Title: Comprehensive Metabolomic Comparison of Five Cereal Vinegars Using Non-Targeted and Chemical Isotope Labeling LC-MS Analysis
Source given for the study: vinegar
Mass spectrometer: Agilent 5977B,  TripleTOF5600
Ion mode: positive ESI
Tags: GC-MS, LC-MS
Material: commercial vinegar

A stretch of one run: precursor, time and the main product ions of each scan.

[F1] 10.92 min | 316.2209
(86.098, 100);
(132.097, 2);
(157.133, 85);
(185.126, 13);
(245.181, 2);
(245.194, 6)

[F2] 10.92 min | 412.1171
(56.971, 4);
(70.067, 2);
(96.988, 5);
(120.082, 7);
(121.989, 9);
(136.016, 8);
(164.009, 10);
(167.013, 7);
(180.085, 7);
(186.018, 11);
(188.038, 45);
(219.032, 4);
(219.048, 18);
(228.073, 6);
(246.053, 6);
(247.040, 75);
(248.144, 8);
(256.060, 4);
(257.094, 6);
(265.046, 12);
(269.159, 4);
(320.083, 5);
(339.105, 23);
(350.107, 4);
(350.124, 4);
(351.114, 10);
(366.179, 5);
(367.113, 7);
(368.115, 19);
(368.137, 5);
(376.272, 5);
(377.252, 3);
(394.089, 65);
(394.113, 50);
(394.270, 17);
(412.118, 100)

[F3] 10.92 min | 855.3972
(146.095, 1);
(222.085, 1);
(223.063, 1);
(239.109, 1);
(240.100, 6);
(257.122, 4);
(263.137, 19);
(340.161, 1);
(351.131, 5);
(360.191, 100);
(368.155, 12);
(385.183, 3);
(462.153, 2);
(470.235, 2);
(470.256, 1);
(479.188, 2);
(482.205, 3);
(482.243, 1);
(488.241, 4);
(496.211, 12);
(575.258, 1);
(593.268, 9);
(616.296, 1);
(740.330, 2);
(821.319, 1);
(837.371, 1);
(837.397, 4);
(838.359, 1);
(855.391, 55)

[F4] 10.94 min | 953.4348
(129.066, 2);
(147.079, 3);
(209.094, 3);
(217.134, 4);
(240.098, 5);
(244.129, 21);
(258.110, 8);
(292.128, 3);
(310.143, 3);
(338.137, 6);
(341.182, 2);
(355.163, 12);
(373.194, 2);
(438.200, 6);
(448.187, 2);
(464.717, 2);
(466.193, 38);
(474.234, 2);
(484.223, 2);
(488.252, 25);
(535.253, 2);
(562.256, 2);
(563.243, 19);
(568.255, 2);
(580.241, 6);
(616.313, 2);
(665.289, 4);
(682.322, 33);
(708.047, 2);
(710.313, 89);
(745.351, 3);
(807.371, 3);
(935.452, 2);
(935.489, 2);
(936.399, 2);
(953.438, 100)

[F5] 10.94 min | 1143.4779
(249.082, 2);
(394.894, 1);
(395.904, 2);
(396.152, 100);
(397.157, 59);
(769.310, 49);
(770.316, 90)

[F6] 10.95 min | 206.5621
(50.021, 9);
(52.035, 5);
(56.968, 57);
(65.042, 8);
(65.968, 33);
(67.981, 28);
(68.053, 5);
(70.067, 100);
(71.954, 40);
(77.037, 8);
(79.986, 6);
(81.964, 11);
(82.001, 3);
(83.972, 9);
(84.043, 11);
(91.057, 24);
(94.977, 9);
(96.981, 9);
(97.079, 22);
(103.053, 16);
(103.060, 10);
(118.064, 7);
(121.988, 47);
(124.009, 10);
(136.008, 7);
(143.021, 11);
(150.024, 4);
(158.020, 28);
(160.041, 12);
(172.003, 8);
(186.018, 9);
(186.024, 26);
(188.041, 30);
(190.017, 4);
(204.028, 49)

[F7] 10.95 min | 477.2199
(70.068, 45);
(84.046, 25);
(102.057, 14);
(104.072, 5);
(120.080, 11);
(129.065, 21);
(130.051, 9);
(147.076, 31);
(166.080, 5);
(181.095, 49);
(191.075, 10);
(195.074, 6);
(199.108, 6);
(209.091, 24);
(217.130, 24);
(226.113, 6);
(227.095, 8);
(228.108, 3);
(235.111, 10);
(240.099, 30);
(241.085, 12);
(244.129, 100);
(258.110, 23);
(261.161, 5);
(292.135, 8);
(337.146, 6);
(338.137, 46);
(355.158, 33);
(362.204, 8);
(374.161, 4);
(438.211, 13);
(448.166, 4);
(457.207, 9);
(466.184, 17);
(466.208, 13);
(477.227, 9)

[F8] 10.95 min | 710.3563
(86.099, 13);
(120.081, 6);
(121.088, 4);
(143.117, 3);
(166.086, 27);
(167.089, 9);
(171.109, 14);
(171.145, 3);
(172.113, 4);
(177.100, 2);
(181.099, 2);
(205.043, 1);
(209.093, 4);
(223.106, 31);
(224.104, 1);
(224.116, 5);
(226.111, 2);
(263.131, 2);
(291.166, 3);
(307.183, 1);
(319.176, 6);
(336.109, 2);
(336.141, 2);
(336.192, 100);
(337.107, 3);
(337.195, 64);
(374.157, 2);
(374.175, 8);
(374.206, 2);
(376.192, 15);
(384.182, 2);
(396.158, 2);
(466.167, 2);
(479.210, 1);
(523.650, 1)

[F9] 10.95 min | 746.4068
(70.068, 2);
(86.097, 7);
(131.117, 6);
(157.131, 3);
(166.086, 5);
(185.128, 8);
(189.123, 4);
(208.098, 4);
(209.090, 6);
(214.152, 2);
(217.134, 6);
(225.121, 10);
(240.096, 2);
(242.148, 50);
(243.130, 8);
(245.113, 4);
(246.114, 3);
(260.155, 4);
(260.179, 2);
(337.138, 1);
(356.218, 6);
(373.144, 2);
(373.165, 3);
(373.184, 3);
(373.240, 100);
(374.161, 2);
(374.177, 5);
(375.172, 1);
(396.152, 5);
(490.221, 2);
(728.270, 3);
(728.348, 3);
(728.388, 5);
(729.319, 5);
(729.351, 1);
(746.412, 4)

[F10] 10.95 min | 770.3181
(231.074, 5);
(232.075, 2);
(249.085, 7);
(250.091, 3);
(395.893, 1);
(396.153, 76);
(397.157, 100);
(770.321, 16)

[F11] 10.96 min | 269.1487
(56.049, 4);
(69.072, 18);
(70.067, 51);
(76.039, 5);
(84.087, 8);
(97.065, 2);
(98.097, 28);
(124.106, 2);
(125.068, 8);
(126.091, 5);
(138.128, 4);
(139.085, 60);
(144.102, 100);
(145.098, 4);
(150.078, 7);
(153.993, 1);
(167.067, 4);
(167.079, 9);
(168.089, 17);
(177.107, 4);
(178.098, 3);
(178.110, 16);
(195.142, 12);
(195.158, 8);
(212.079, 15);
(223.062, 7);
(223.141, 44);
(241.148, 3);
(251.144, 27);
(269.151, 42)

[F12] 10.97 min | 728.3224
(70.067, 9);
(84.045, 1);
(120.085, 1);
(129.063, 1);
(129.073, 1);
(148.056, 1);
(181.094, 1);
(199.106, 1);
(209.092, 2);
(212.098, 1);
(217.133, 39);
(227.105, 2);
(240.098, 10);
(241.094, 1);
(243.154, 1);
(244.133, 1);
(245.114, 100);
(254.112, 2);
(263.131, 2);
(292.135, 2);
(309.158, 3);
(326.183, 1);
(337.149, 20);
(338.158, 2);
(355.174, 2);
(374.170, 2);
(392.186, 4);
(396.141, 3);
(456.225, 18);
(471.233, 2);
(484.219, 31);
(489.233, 50);
(581.276, 1);
(710.307, 3);
(710.331, 2);
(728.325, 77)
